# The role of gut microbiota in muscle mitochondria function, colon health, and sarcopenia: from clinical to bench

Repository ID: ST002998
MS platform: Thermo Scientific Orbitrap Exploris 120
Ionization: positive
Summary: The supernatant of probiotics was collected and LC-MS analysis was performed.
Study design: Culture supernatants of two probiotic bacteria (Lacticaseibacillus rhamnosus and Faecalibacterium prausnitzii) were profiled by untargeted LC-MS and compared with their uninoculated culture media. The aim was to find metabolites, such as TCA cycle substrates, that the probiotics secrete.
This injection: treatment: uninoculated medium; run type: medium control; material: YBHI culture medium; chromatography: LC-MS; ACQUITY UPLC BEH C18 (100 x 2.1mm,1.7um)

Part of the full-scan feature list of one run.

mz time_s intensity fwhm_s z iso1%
352.2 139 2.1e6 5 1 15
528.3 139 1.2e6 4 - -
345.1 139 1.2e6 3 - -
562.3 139 1.2e6 5 1 39
181.1 139 8.1e5 3 - -
471.2 139 6.6e5 4 - -
259.1 139 6.2e5 3 - -
445.2 139 3.6e5 5 - -
750.4 139 2.3e5 9 - -
401.3 140 2.1e6 4 1 21
320.2 140 1.2e6 10 - -
201.1 140 1.1e6 4 - -
153.1 140 9.2e5 6 - -
144.1 140 2.5e5 5 - -
560.3 141 3.8e6 3 1 27
166.1 141 1.8e6 4 - -
365.2 141 1.5e6 4 - -
538.3 141 1.1e6 4 1 29
613.4 141 8.6e5 6 - -
482.3 141 5.5e5 4 - -
677.3 141 4.1e5 4 - -
191.1 141 4.0e5 5 - -
260.2 141 2.6e5 5 - -
550.3 141 2.0e6 5 1 20
493.2 141 1.8e6 3 - -
590.3 141 1.7e6 5 1 37
120.1 141 1.4e6 3 - -
520.3 141 1.4e6 4 1 24
504.3 141 1.4e6 4 - -
135.1 141 9.8e5 5 - -
534.3 141 9.8e5 5 1 29
645.4 141 9.0e5 12 1 49
669.4 141 6.9e5 10 1 52
543.2 141 6.4e5 3 1 40
610.3 141 6.0e5 3 - -
497.2 141 5.6e5 3 - -
667.4 141 4.8e5 3 - -
709.4 141 4.6e5 3 - -
554.4 141 3.5e5 8 - -
143.1 141 2.3e5 10 - -
658.3 142 2.6e6 3 1 18
477.3 142 2.3e6 7 1 37
546.3 142 2.0e6 3 - -
988.5 142 1.8e6 3 1 62
516.3 142 1.7e6 3 1 29
340.2 142 1.6e6 9 1 17
615.4 142 1.4e6 5 1 35
659.3 142 1.0e6 3 - -
674.3 142 7.6e5 3 - -
496.3 142 7.4e5 7 - -
597.4 142 7.1e5 6 - -
641.4 142 7.0e5 5 - -
1010.5 142 6.7e5 3 - -
336.2 142 6.4e5 4 - -
70.7 142 5.5e5 3 - -
521.2 142 5.4e5 3 - -
663.4 142 5.2e5 3 - -
694.4 142 5.1e5 5 - -
371.2 142 5.0e5 11 - -
257.1 142 4.3e5 5 - -
356.2 142 4.1e5 7 - -
693.4 142 3.0e5 8 - -
523.2 142 2.7e5 3 - -
623.4 142 2.5e5 10 - -
589.4 143 1.7e6 4 - -
167.1 143 1.4e6 4 - -
601.4 143 1.3e6 3 - -
310.2 143 1.3e6 5 - -
575.4 143 1.2e6 4 - -
605.4 143 1.2e6 4 1 38
653.4 143 1.2e6 5 1 45
576.3 143 1.0e6 4 - -
324.2 143 1.0e6 7 - -
626.3 143 9.5e5 5 - -
544.3 143 9.0e5 4 - -
109.1 143 8.3e5 3 - -
580.3 143 8.2e5 5 - -
524.3 143 6.8e5 12 - -
643.4 143 6.4e5 8 - -
619.4 143 5.9e5 6 - -
582.3 143 3.2e5 6 - -
487.2 143 3.8e6 3 1 21
112.1 143 3.1e6 3 - -
564.3 143 2.2e6 5 1 34
506.2 143 1.8e6 3 1 29
251.1 143 1.2e6 4 - -
630.4 143 6.0e5 6 - -
611.4 143 4.8e5 4 - -
157.1 143 2.8e5 8 - -
661.4 144 1.0e6 7 - -
207.1 144 8.8e5 3 - -
70.1 144 5.9e5 6 - -
219.1 144 5.8e5 5 - -
614.3 144 3.9e5 7 - -
571.3 144 3.2e5 9 - -
592.3 145 1.7e6 5 1 39
400.3 145 1.3e6 5 - -
484.3 145 1.3e6 8 1 27
536.3 145 1.1e6 5 1 36
675.4 145 1.0e6 7 1 46
171.1 145 9.4e5 7 - -
195.1 145 9.2e5 4 - -
495.3 145 4.7e5 3 - -
640.3 145 3.9e5 5 - -
273.2 145 3.7e5 3 - -
437.2 145 3.5e5 7 - -
839.5 145 2.9e5 9 1 53
525.3 145 2.5e5 9 - -
579.3 145 2.4e5 7 - -
421.2 145 1.4e6 5 - -
239.1 145 1.1e6 4 1 23
187.1 145 9.2e5 6 - -
227.1 145 8.2e5 4 - -
701.4 145 6.4e5 5 - -
104.1 145 4.5e5 5 - -
697.4 145 3.8e5 6 - -
762.4 145 2.3e5 3 - -
322.2 146 1.2e6 3 - -
624.2 146 8.7e5 3 - -
723.4 146 7.1e5 4 - -
311.2 146 7.1e5 4 - -
296.2 146 5.5e5 5 - -
702.4 146 5.3e5 3 1 38
308.2 146 4.0e5 3 - -
248.1 146 3.1e5 5 - -
126.1 146 2.3e5 5 - -
452.3 146 2.3e5 8 - -
274.2 147 3.4e6 5 1 14
639.3 147 2.8e6 4 1 39
212.1 147 2.0e6 4 - -
701.4 147 1.7e6 3 1 49
306.1 147 1.4e6 7 - -
499.2 147 1.4e6 5 1 21
416.2 147 1.0e6 4 - -
183.1 147 9.0e5 3 1 15
570.3 147 8.9e5 4 - -
587.3 147 7.7e5 4 - -
740.5 147 5.9e5 9 1 39
414.3 147 5.3e5 15 - -
480.2 147 4.9e5 3 - -
472.3 147 4.5e5 16 - -
836.5 147 4.1e5 5 - -
468.3 147 3.1e5 6 - -
285.1 147 2.8e5 4 - -
821.4 147 2.6e5 7 1 46
373.2 147 2.7e6 9 1 21
498.3 147 2.2e6 5 1 31
679.3 147 1.2e6 4 1 47
197.1 147 9.5e5 9 - -
181.1 147 6.8e5 8 - -
943.5 147 5.3e5 4 1 46
381.2 147 4.5e5 5 - -
778.4 147 2.5e5 7 - -
299.2 148 1.9e6 4 - -
542.3 148 7.7e5 7 1 24
282.2 148 6.9e5 3 1 20
921.5 148 4.9e5 3 - -
577.3 148 3.7e5 10 - -
819.5 148 2.8e5 3 - -
519.3 148 2.4e5 7 - -
199.1 149 3.8e6 5 1 8
556.4 149 3.6e6 3 1 32
788.5 149 2.2e6 3 1 45
287.2 149 2.0e6 3 - -
689.4 149 1.2e6 3 1 47
770.4 149 1.1e6 2 - -
453.2 149 1.1e6 5 1 42
574.3 149 8.7e5 5 - -
366.2 149 8.0e5 6 - -
659.4 149 7.1e5 3 1 50
825.5 149 3.3e5 5 - -
671.4 149 3.1e5 7 - -
469.2 149 2.9e5 5 - -
717.4 149 3.1e6 3 1 44
350.2 149 3.1e6 5 1 22
116.1 149 2.6e6 5 - -
213.2 149 2.5e6 4 - -
754.4 149 2.2e6 5 1 48
334.1 149 1.5e6 4 - -
173.1 149 1.1e6 5 - -
867.5 149 9.6e5 4 1 43
758.5 149 9.1e5 5 1 36
176.1 149 6.5e5 5 - -
84.1 149 5.1e5 8 - -
72.8 149 2.6e5 4 - -
845.5 150 2.8e6 4 1 44
815.5 150 2.0e6 5 1 50
734.4 150 1.6e6 4 1 34
333.2 150 1.4e6 3 - -
960.5 150 1.4e6 7 1 52
864.6 150 8.1e5 4 1 62
165.1 150 6.1e5 9 - -
336.2 150 6.0e5 9 - -
837.5 150 6.0e5 3 - -
246.2 151 2.5e6 3 - -
802.5 151 2.3e6 4 1 43
79.2 151 8.5e5 4 - -
744.5 151 5.8e5 4 - -
210.1 151 3.4e5 3 - -
777.5 151 3.4e5 5 - -
79.3 151 3.0e5 5 - -
511.3 151 3.8e6 5 1 30
85.5 151 2.7e6 3 - -
463.3 151 2.3e6 9 1 31
609.3 151 2.1e6 3 1 46
344.2 151 2.0e6 5 - -
1011.6 151 1.7e6 4 1 62
483.3 151 1.5e6 3 - -
686.4 151 1.4e6 3 1 36
262.1 151 1.2e6 5 - -
823.5 151 1.0e6 4 1 35
807.4 151 1.0e6 3 - -
85.6 151 9.1e5 3 - -
728.4 151 8.4e5 4 1 33
813.5 151 7.5e5 4 1 57
763.4 151 4.0e5 5 - -
875.5 151 3.3e5 6 - -
833.5 151 3.3e5 6 - -
773.5 151 3.3e5 4 - -
730.4 151 3.3e5 8 - -
756.5 151 3.3e5 7 - -
762.4 151 2.9e5 3 - -
1034.6 151 2.6e5 3 - -
443.2 152 3.6e6 5 1 20
799.5 152 3.0e6 6 1 38
153.1 152 1.4e6 5 - -
677.4 152 1.3e6 5 - -
757.5 152 1.1e6 5 - -
827.5 152 1.1e6 3 1 30
946.5 152 1.1e6 3 1 52
392.2 152 1.1e6 5 - -
193.1 152 1.0e6 4 - -
529.3 152 9.8e5 4 - -
698.4 152 9.6e5 3 1 37
688.4 152 8.9e5 3 - -
805.5 152 6.9e5 5 - -
540.3 152 6.8e5 5 1 50
779.5 152 5.1e5 5 - -
636.3 152 4.6e5 5 - -
962.5 152 4.5e5 4 - -
179.1 152 4.1e5 6 - -
372.2 152 3.6e5 7 - -
450.2 152 3.4e5 8 - -
364.2 152 2.9e5 6 - -
554.3 152 2.8e5 3 - -
820.5 152 2.7e5 5 - -
725.4 152 2.6e5 8 - -
578.3 153 2.9e6 3 1 27
182.1 153 2.3e6 4 - -
672.4 153 1.9e6 4 - -
532.3 153 8.6e5 5 - -
211.1 153 7.2e5 3 - -
156.1 153 5.4e5 3 - -
74.1 153 5.4e5 3 - -
600.3 153 3.4e5 5 - -
102.1 153 2.8e5 7 - -
507.2 153 2.4e5 4 - -
227.1 153 2.8e6 3 - -
300.2 153 2.4e6 3 - -
581.4 153 2.0e6 4 1 35
291.1 153 9.4e5 3 - -
416.2 153 9.1e5 3 - -
174.1 153 7.4e5 3 - -
155.1 153 6.6e5 3 - -
982.5 153 6.2e5 3 1 56
595.3 153 5.2e5 7 - -
70.1 153 4.9e5 5 - -
508.3 153 2.9e5 3 - -
249.1 153 2.3e5 3 - -
738.5 153 2.3e5 3 - -
217.1 154 2.9e6 3 1 16
221.1 154 1.3e6 3 - -
222.2 154 1.3e6 3 - -
94.1 154 9.5e5 3 - -
615.4 154 6.5e5 3 - -
267.1 154 4.7e5 3 - -
715.4 155 3.5e6 5 1 54
194.2 155 3.1e6 3 - -
320.2 155 2.4e6 5 - -
187.1 155 2.1e6 3 - -
310.2 155 9.4e5 4 - -
821.4 155 7.2e5 4 - -
812.4 155 3.4e5 6 - -
878.6 155 2.9e5 3 - -
301.2 155 3.3e6 3 - -
788.5 155 3.1e6 3 1 42
421.2 155 2.8e6 5 1 18
990.5 155 2.8e6 3 1 64
389.2 155 2.7e6 5 - -
560.3 155 2.5e6 3 1 40
411.3 155 2.4e6 5 - -
524.3 155 2.0e6 4 - -
403.3 155 1.7e6 7 - -
573.3 155 1.7e6 4 - -
726.4 155 1.5e6 9 1 44
609.4 155 1.3e6 3 - -
525.3 155 1.1e6 6 1 22
465.2 155 1.1e6 3 - -
425.2 155 1.1e6 6 - -
665.3 155 1.1e6 7 - -
457.3 155 1.0e6 3 - -
437.2 155 8.7e5 5 - -
695.3 155 7.8e5 3 - -
171.1 155 7.7e5 3 - -
552.3 155 6.7e5 3 - -
481.3 155 6.4e5 10 - -
720.4 155 6.1e5 7 - -
555.3 155 4.8e5 8 - -
476.3 155 4.7e5 3 - -
871.5 155 3.1e5 7 - -
810.5 155 2.9e5 4 - -
290.2 156 3.6e6 4 - -
643.4 156 3.5e6 3 1 36
72.1 156 3.0e6 3 - -
379.2 156 1.8e6 8 - -
338.2 156 1.7e6 7 - -
326.2 156 1.7e6 3 - -
402.2 156 1.3e6 4 - -
484.3 156 1.0e6 4 - -
547.3 156 1.0e6 5 - -
588.3 156 9.2e5 4 - -
838.5 156 8.9e5 4 1 59
324.2 156 8.2e5 5 - -
523.2 156 6.0e5 3 - -
451.2 156 5.7e5 3 - -
723.4 156 5.5e5 5 - -
358.1 156 5.4e5 10 - -
774.5 156 5.1e5 3 - -
599.4 156 4.9e5 5 - -
509.3 157 3.6e6 3 1 29
259.2 157 3.2e6 3 - -
458.2 157 3.0e6 3 1 22
272.2 157 1.6e6 3 - -
107.0 157 1.3e6 3 - -
313.1 157 1.2e6 3 - -
766.5 157 1.2e6 3 - -
366.2 157 8.7e5 3 - -
91.1 157 5.7e5 3 - -
764.4 157 3.8e5 3 - -
602.3 157 3.4e6 5 1 38
661.4 157 3.2e6 3 1 31
377.2 157 1.6e6 4 - -
264.1 157 1.2e6 3 - -
333.2 157 8.5e5 3 - -
275.2 157 6.0e5 8 - -
546.3 157 4.5e5 4 - -
569.3 158 3.7e6 3 1 38
237.1 158 2.6e6 3 - -
157.1 158 1.5e6 4 - -
548.3 158 1.5e6 3 - -
604.3 158 1.2e6 5 - -
536.2 158 8.7e5 7 - -
308.1 158 6.8e5 3 - -
455.2 158 6.0e5 5 - -
159.1 159 3.7e6 3 - -
428.2 159 2.7e6 4 - -
242.1 159 2.5e6 5 - -
409.2 159 2.1e6 3 - -
281.2 159 1.6e6 5 - -
378.2 159 1.6e6 13 - -
352.2 159 1.2e6 3 - -
466.2 159 7.6e5 4 - -
568.2 159 7.6e5 3 - -
297.2 159 2.7e6 4 - -
779.4 159 2.5e6 3 1 44
170.1 159 1.9e6 4 - -
976.5 159 1.7e6 3 1 51
589.2 159 1.5e6 3 - -
1013.5 159 1.1e6 3 - -
488.2 159 9.3e5 4 - -
368.2 159 6.5e5 5 - -
504.2 160 3.7e6 3 - -
306.1 160 3.5e6 3 - -
175.1 160 3.2e6 7 - -
135.1 160 2.9e6 3 - -
373.2 160 2.9e6 3 1 29
201.1 160 2.2e6 4 - -
787.5 160 2.0e6 4 - -
185.1 160 1.8e6 7 - -
447.2 160 1.8e6 4 - -
478.3 160 1.7e6 4 - -
789.4 160 1.6e6 3 - -
724.4 160 1.6e6 4 - -
554.3 160 1.6e6 3 - -
311.2 160 1.4e6 7 - -
470.3 160 1.4e6 5 - -
116.1 160 1.3e6 5 - -
801.4 160 1.2e6 4 - -
367.2 160 1.1e6 4 - -
322.1 160 9.8e5 4 - -
442.3 160 9.1e5 2 - -
241.1 160 9.1e5 7 - -
864.6 160 8.9e5 4 - -
435.2 160 7.6e5 6 - -
831.4 160 7.3e5 7 - -
541.3 160 6.6e5 3 - -
508.3 160 6.5e5 4 - -
732.4 160 4.1e5 10 - -
369.2 160 3.6e5 3 - -
314.2 160 3.4e6 3 - -
